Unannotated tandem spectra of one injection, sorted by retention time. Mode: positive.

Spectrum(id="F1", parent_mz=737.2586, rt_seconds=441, peaks={105.0315: 34, 177.0940: 26, 183.0674: 27, 203.1405: 26, 209.1319: 25, 231.1366: 40, 236.0439: 29, 244.9261: 32, 257.1028: 25, 285.1690: 25, 296.3390: 34, 307.2458: 26, 337.2092: 26, 365.1307: 100, 369.1469: 35, 395.2549: 32, 405.0423: 25, 407.2220: 27, 418.2083: 25, 437.0948: 25, 572.4124: 27, 615.4214: 25, 735.4387: 30, 735.4889: 57})

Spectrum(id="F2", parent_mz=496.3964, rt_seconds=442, peaks={111.1158: 1, 113.1325: 1, 127.1438: 2, 133.0839: 15, 141.1674: 1, 177.1098: 10, 178.1128: 2, 195.1197: 2, 197.2226: 3, 221.1376: 3, 239.1460: 2, 241.2487: 3, 265.1643: 3, 283.1725: 23, 284.1750: 3, 285.2777: 12, 286.2791: 2, 329.3009: 5, 330.3069: 1, 391.3416: 1, 435.3617: 3, 436.3684: 2, 479.3911: 100, 480.3933: 28, 481.3986: 5})

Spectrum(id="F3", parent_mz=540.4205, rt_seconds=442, peaks={127.1463: 4, 133.0844: 8, 141.1619: 3, 177.1099: 9, 197.2220: 3, 221.1375: 13, 235.2106: 2, 241.2531: 2, 265.1632: 6, 283.1742: 6, 285.2749: 13, 286.2776: 3, 309.1890: 2, 327.1976: 24, 328.9651: 2, 329.3036: 9, 330.3058: 5, 373.3306: 3, 436.3659: 4, 479.3887: 4, 507.3698: 2, 507.4878: 3, 508.4855: 2, 509.9930: 2, 523.4179: 100, 524.4216: 26, 525.4254: 12, 526.4184: 3})

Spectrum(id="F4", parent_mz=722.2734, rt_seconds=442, peaks={105.0324: 67, 106.0372: 7, 111.0439: 11, 123.0425: 13, 131.0826: 10, 177.0885: 100, 178.0937: 13, 185.0904: 8, 201.1092: 22, 251.0416: 29, 291.9605: 7, 309.1199: 9, 313.2654: 8, 345.1255: 8, 347.1385: 7, 365.1561: 8, 379.2019: 11, 380.1911: 11, 381.1031: 14, 391.2057: 8, 391.2529: 7, 399.1652: 11, 400.1751: 7, 424.2220: 9, 478.3391: 7, 599.2835: 18, 600.2924: 8, 705.4731: 8})

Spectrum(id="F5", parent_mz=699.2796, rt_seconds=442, peaks={95.0500: 5, 105.0310: 23, 106.0343: 5, 163.0741: 12, 164.0738: 8, 177.0888: 100, 177.9760: 5, 178.0901: 14, 223.0830: 4, 279.1576: 5, 337.0992: 5, 377.1929: 53, 378.1951: 21, 381.8599: 5, 383.1118: 4, 459.1379: 5, 471.3035: 5, 473.3256: 4, 505.2404: 7, 521.2250: 4, 545.3784: 5, 561.6888: 4, 571.1855: 4, 577.2455: 6, 577.3012: 14, 579.2966: 4, 616.4094: 6, 679.3218: 5})

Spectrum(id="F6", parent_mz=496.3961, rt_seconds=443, peaks={105.0328: 2, 111.1158: 2, 127.1462: 3, 133.0844: 14, 134.0869: 1, 141.1650: 1, 177.1099: 15, 178.1134: 3, 197.2269: 3, 221.1361: 5, 222.1387: 1, 239.1444: 2, 241.2490: 3, 265.1625: 2, 283.1715: 19, 283.9797: 1, 284.1773: 3, 285.2768: 9, 286.2801: 2, 329.3003: 11, 391.3459: 1, 435.3629: 5, 479.3918: 100, 479.5240: 1, 480.3196: 1, 480.3949: 27, 481.3985: 5, 482.4006: 1})

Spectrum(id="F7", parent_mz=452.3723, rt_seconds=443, peaks={113.1358: 1, 117.0884: 1, 133.0843: 15, 134.0861: 1, 139.1469: 2, 141.1596: 2, 142.1653: 2, 151.0942: 1, 155.1924: 1, 177.1094: 5, 179.1263: 1, 195.1205: 2, 197.2214: 3, 221.1311: 3, 239.1464: 28, 240.1482: 5, 241.1547: 1, 241.2468: 4, 285.2770: 7, 286.2818: 2, 329.3011: 4, 330.3016: 2, 391.3380: 2, 413.1831: 3, 434.3582: 1, 435.3655: 100, 436.3698: 21, 437.3723: 4})

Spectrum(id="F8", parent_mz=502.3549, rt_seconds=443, peaks={127.1070: 79, 146.0555: 68, 160.1327: 68, 177.0859: 71, 178.0902: 64, 201.0038: 82, 229.1639: 100, 239.1482: 86, 252.1536: 75, 255.1935: 89, 261.1163: 75, 312.2633: 68, 325.3152: 71, 365.1299: 61, 377.2275: 68, 416.1853: 68, 436.3383: 79, 438.1842: 82, 452.1864: 86, 459.3979: 75, 481.3878: 68, 499.3860: 46})

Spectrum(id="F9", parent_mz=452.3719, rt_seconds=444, peaks={112.0503: 2, 127.1444: 3, 133.0846: 21, 134.0901: 3, 175.0155: 3, 177.1104: 15, 178.1153: 2, 197.2235: 5, 221.1327: 3, 239.1478: 38, 240.1482: 4, 241.1500: 3, 241.2495: 6, 251.0476: 2, 271.2554: 2, 273.0262: 5, 285.2777: 6, 286.2776: 3, 329.3040: 5, 330.3072: 2, 347.3286: 4, 391.3464: 2, 413.1854: 8, 414.1911: 3, 414.3827: 3, 435.3656: 100, 436.3680: 20, 437.3665: 4})

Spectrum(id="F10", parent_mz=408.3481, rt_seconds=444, peaks={127.1452: 2, 132.0291: 1, 133.0839: 16, 134.0915: 2, 141.1654: 1, 151.0951: 2, 177.1100: 12, 195.0522: 1, 195.1209: 33, 196.1229: 6, 197.2215: 1, 198.2353: 1, 233.0365: 4, 241.2502: 2, 251.0445: 35, 252.0477: 7, 285.2767: 4, 286.2781: 1, 347.3142: 2, 365.1273: 2, 366.1240: 1, 368.2155: 1, 369.1546: 2, 391.1959: 2, 391.3394: 100, 392.3420: 26, 393.2575: 1, 393.3459: 6})

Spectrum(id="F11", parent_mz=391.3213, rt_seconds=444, peaks={89.0602: 3, 91.0516: 4, 96.0529: 4, 107.0666: 4, 116.9022: 4, 117.0871: 4, 133.0842: 19, 142.0777: 3, 149.0187: 3, 151.0912: 5, 152.0577: 7, 153.0698: 5, 168.0528: 6, 175.0157: 3, 177.1100: 5, 194.9477: 4, 195.1205: 22, 196.1243: 9, 215.0208: 6, 233.0378: 3, 250.7320: 3, 251.0450: 100, 251.0832: 8, 252.0498: 20, 253.0490: 5, 331.6972: 3, 375.2009: 9, 377.1892: 3})

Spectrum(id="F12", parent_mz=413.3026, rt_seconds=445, peaks={119.0900: 5, 123.0759: 5, 138.1314: 4, 155.0441: 4, 159.1156: 7, 164.9487: 4, 177.0884: 9, 197.1330: 6, 211.1438: 4, 227.1251: 4, 253.0355: 5, 254.0549: 8, 258.8561: 5, 259.0705: 4, 271.0265: 5, 273.0269: 100, 274.0322: 17, 275.0277: 5, 291.0376: 11, 303.2203: 5, 326.1805: 4, 343.2236: 6, 360.2514: 4, 375.2112: 5, 393.3383: 4, 394.3625: 4, 395.2039: 4, 395.3375: 5})

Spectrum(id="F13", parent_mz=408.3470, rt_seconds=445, peaks={95.0521: 4, 125.1357: 2, 127.1459: 2, 133.0846: 3, 152.0591: 6, 153.0673: 6, 158.9952: 2, 168.0658: 2, 175.0123: 3, 177.1101: 4, 195.1200: 9, 196.1227: 3, 207.0786: 2, 215.0166: 2, 233.0405: 3, 251.0006: 2, 251.0446: 100, 252.0489: 15, 253.0505: 3, 269.0572: 4, 285.2725: 3, 286.2783: 2, 297.2400: 2, 316.0767: 2, 363.3069: 2, 384.7760: 2, 391.3386: 29, 392.3430: 5})

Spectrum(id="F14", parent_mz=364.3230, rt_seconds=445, peaks={83.0279: 9, 89.0556: 6, 105.0321: 7, 133.0862: 44, 141.1610: 6, 151.0968: 100, 151.1220: 8, 152.1023: 7, 155.1728: 7, 225.0177: 8, 232.0808: 6, 241.2530: 6, 243.0936: 8, 274.0691: 6, 285.2834: 6, 305.0684: 6, 305.7980: 7, 325.1974: 7, 325.2691: 7, 347.3134: 66, 348.3194: 19, 349.2871: 7, 349.3313: 6})

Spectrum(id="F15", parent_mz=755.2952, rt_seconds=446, peaks={121.0988: 2, 163.0767: 4, 164.0794: 1, 177.1153: 2, 187.0432: 1, 213.1244: 1, 244.1055: 1, 329.2253: 1, 343.1499: 2, 347.3123: 2, 364.3410: 1, 365.0729: 1, 365.1339: 100, 366.1372: 27, 366.1965: 2, 367.1415: 6, 368.1383: 1, 369.2940: 12, 370.2959: 3, 390.7542: 2, 413.1911: 2, 489.2723: 2, 515.2437: 1, 564.8511: 1, 597.4247: 1, 599.8375: 2, 705.2735: 1, 753.4399: 2})

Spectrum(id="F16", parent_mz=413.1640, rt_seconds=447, peaks={101.0620: 4, 106.0344: 4, 109.0964: 4, 117.0657: 5, 129.0684: 4, 134.0472: 4, 137.1331: 4, 149.0989: 4, 161.1332: 4, 177.0877: 6, 194.9506: 4, 219.1042: 4, 241.8772: 4, 251.0413: 4, 252.0430: 8, 253.0551: 5, 273.0260: 100, 273.0853: 2, 274.0274: 30, 275.0260: 3, 291.0358: 14, 314.0505: 4, 393.3642: 3, 395.3619: 5, 397.3583: 4, 411.3286: 6})

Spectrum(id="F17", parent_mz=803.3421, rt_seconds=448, peaks={154.0850: 1, 175.0101: 1, 185.0094: 1, 216.0250: 1, 233.0350: 3, 234.0354: 3, 251.0436: 15, 251.1320: 2, 251.1730: 1, 252.0487: 6, 252.0907: 1, 253.0510: 2, 272.9478: 2, 273.0263: 9, 274.0359: 1, 289.1751: 1, 338.8397: 2, 391.2044: 5, 392.2024: 5, 393.2021: 2, 413.0281: 1, 413.1824: 100, 414.1875: 28, 415.1898: 4, 415.2939: 2, 431.1932: 4, 454.2050: 3, 801.4926: 2})

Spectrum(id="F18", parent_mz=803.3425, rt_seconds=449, peaks={153.0713: 1, 251.0451: 14, 252.0457: 9, 253.0503: 2, 273.0277: 6, 274.0272: 3, 391.2009: 4, 392.2078: 4, 393.2038: 2, 413.1814: 100, 414.1868: 21, 415.1913: 4, 431.1926: 2})

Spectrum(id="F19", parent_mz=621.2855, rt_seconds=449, peaks={101.0579: 25, 104.9684: 20, 105.0314: 50, 129.0556: 18, 177.0879: 49, 206.0868: 20, 233.0758: 100, 234.0764: 19, 255.0348: 19, 255.1523: 18, 295.2277: 20, 338.1021: 18, 357.2123: 19, 377.1880: 28, 379.2094: 44, 399.1762: 49, 407.2460: 19, 411.3527: 19, 413.1774: 29, 417.1907: 50, 439.3422: 19, 481.1569: 26, 509.2752: 21, 525.6375: 19, 536.3947: 20, 590.3311: 23, 618.2933: 32, 619.4343: 24})

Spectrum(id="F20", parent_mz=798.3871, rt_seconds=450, peaks={153.0674: 2, 215.0245: 1, 233.0320: 2, 251.0449: 100, 252.0479: 13, 253.0526: 2, 269.0547: 2, 391.2006: 44, 392.2046: 12, 393.2058: 3, 413.1816: 22})

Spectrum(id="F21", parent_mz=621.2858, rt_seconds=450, peaks={105.0316: 27, 106.0364: 16, 171.1078: 10, 177.0857: 41, 178.0928: 21, 181.0447: 10, 183.0970: 12, 191.1082: 10, 230.1522: 11, 231.1093: 10, 233.0745: 100, 234.0823: 17, 293.1679: 9, 315.2957: 9, 377.1993: 10, 379.1957: 21, 380.2185: 10, 399.1749: 19, 414.1964: 14, 415.2207: 9, 417.1889: 25, 418.1590: 9, 449.3036: 11, 487.3563: 12, 528.4171: 10, 544.7010: 10, 582.3779: 10, 618.2922: 22})

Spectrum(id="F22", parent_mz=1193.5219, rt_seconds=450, peaks={101.0599: 1, 177.0900: 6, 201.1092: 3, 273.0278: 44, 273.1620: 2, 274.0297: 7, 275.0329: 2, 291.0381: 3, 309.2668: 1, 377.1856: 2, 378.1936: 1, 413.0723: 1, 413.1828: 100, 414.1862: 34, 414.7388: 1, 415.1908: 7, 416.1933: 2, 431.1976: 3, 432.1886: 2, 454.2036: 2, 473.2680: 2, 659.4263: 1, 801.4327: 3, 803.3807: 74, 804.3837: 35, 805.3851: 15, 806.3867: 2, 873.4786: 2})

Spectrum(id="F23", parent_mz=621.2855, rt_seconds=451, peaks={105.0332: 64, 106.0339: 22, 111.0411: 33, 112.0462: 24, 123.0406: 25, 177.0879: 85, 178.0877: 15, 195.1061: 12, 233.0768: 100, 234.0804: 44, 251.0407: 21, 285.1827: 14, 295.1425: 15, 377.1989: 23, 378.1956: 38, 379.2041: 13, 399.1777: 16, 401.1994: 17, 417.1814: 30, 418.1909: 13, 435.3345: 12, 448.2354: 23, 501.2394: 17, 548.2828: 22, 600.7971: 12, 613.5294: 15, 617.7859: 22, 618.3020: 23})

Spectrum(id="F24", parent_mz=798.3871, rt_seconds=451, peaks={153.0684: 2, 175.0113: 1, 233.0360: 3, 251.0452: 100, 252.0491: 14, 253.0510: 3, 269.0527: 2, 391.2016: 42, 392.2039: 11, 393.2072: 2, 413.1830: 20, 414.1869: 1})

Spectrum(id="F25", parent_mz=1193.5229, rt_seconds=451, peaks={111.0423: 14, 129.0524: 12, 177.0895: 61, 178.0933: 9, 183.1003: 21, 201.1110: 69, 255.1549: 11, 273.0265: 31, 273.1677: 46, 377.1945: 47, 378.1951: 11, 383.2092: 8, 401.2149: 26, 402.2209: 11, 413.1822: 100, 414.1876: 29, 473.2716: 17, 577.2965: 13, 601.3197: 17, 777.4059: 10, 778.4061: 10, 801.4234: 19, 803.3794: 38, 804.3811: 27, 873.4797: 9, 1001.5278: 16, 1002.5387: 10, 1177.6176: 13})

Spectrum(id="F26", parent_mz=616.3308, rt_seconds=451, peaks={105.0317: 22, 111.0438: 16, 113.0481: 4, 123.0422: 6, 129.0549: 5, 177.0896: 52, 178.0921: 6, 183.0979: 10, 201.1089: 15, 203.0188: 4, 225.1101: 4, 239.0563: 6, 257.0670: 9, 275.0748: 10, 328.1883: 7, 377.1943: 100, 378.1947: 46, 401.2131: 5, 405.2443: 7, 428.2339: 5, 457.1776: 7, 477.2947: 7, 478.2952: 5, 500.2484: 14, 500.7492: 10, 548.2924: 5, 599.3334: 12, 600.3216: 6})

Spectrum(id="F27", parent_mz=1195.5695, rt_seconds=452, peaks={111.0437: 6, 129.0537: 4, 177.0891: 16, 178.0917: 5, 183.0986: 4, 201.1106: 19, 202.1125: 4, 255.1579: 7, 273.0269: 20, 273.1688: 18, 377.1944: 11, 378.1991: 5, 401.2133: 10, 413.1833: 100, 414.1863: 32, 431.1911: 4, 473.2740: 6, 577.3032: 6, 601.3209: 5, 673.3763: 7, 801.4207: 6, 802.4243: 4, 803.3788: 44, 804.3853: 22, 805.3910: 8, 806.3826: 5, 1001.5363: 7, 1177.6006: 5})

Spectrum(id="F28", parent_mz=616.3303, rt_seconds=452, peaks={101.0572: 6, 105.0322: 34, 109.0956: 6, 111.0415: 22, 112.0431: 7, 129.0568: 7, 151.0033: 6, 177.0887: 49, 178.0945: 15, 201.1072: 7, 203.0159: 12, 225.1130: 7, 255.1588: 8, 265.0838: 9, 273.1644: 7, 275.0735: 9, 276.0771: 8, 295.1116: 7, 377.1935: 100, 378.1963: 39, 379.1988: 11, 401.2023: 7, 405.2399: 21, 448.2252: 7, 448.2719: 7, 500.2468: 11, 548.2753: 11, 599.3284: 24})

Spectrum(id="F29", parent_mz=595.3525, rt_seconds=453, peaks={101.0589: 18, 112.0839: 20, 129.0533: 24, 132.0747: 24, 141.1137: 23, 175.1441: 18, 177.0900: 36, 183.0942: 21, 189.0359: 19, 201.1081: 18, 203.0583: 19, 212.9617: 19, 245.1438: 19, 247.0651: 20, 251.1129: 19, 255.9913: 23, 265.0792: 39, 273.1664: 19, 297.0418: 19, 333.9567: 19, 342.2588: 21, 377.1947: 100, 403.2076: 27, 478.3218: 19, 546.1356: 19, 556.3818: 19, 577.2873: 19, 593.3679: 20})

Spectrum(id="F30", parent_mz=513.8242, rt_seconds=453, peaks={95.0859: 9, 111.1157: 8, 122.1050: 10, 153.0870: 9, 177.0869: 10, 232.1259: 9, 265.1634: 9, 276.8703: 9, 277.2310: 8, 287.1229: 8, 309.2765: 100, 310.2820: 24, 343.0280: 11, 343.2747: 10, 375.2261: 9, 377.1793: 9, 395.2192: 8, 442.1511: 9, 469.7295: 8, 499.2339: 9, 502.8582: 9, 503.3617: 26, 504.3500: 9, 505.3309: 16, 505.8405: 20, 511.2917: 8, 511.3705: 24, 511.8765: 11})

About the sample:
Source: Homo sapiens
Instrument: maXis
Preparation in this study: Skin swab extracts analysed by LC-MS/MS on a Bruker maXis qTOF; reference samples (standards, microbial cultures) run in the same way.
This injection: material: skin swab
Data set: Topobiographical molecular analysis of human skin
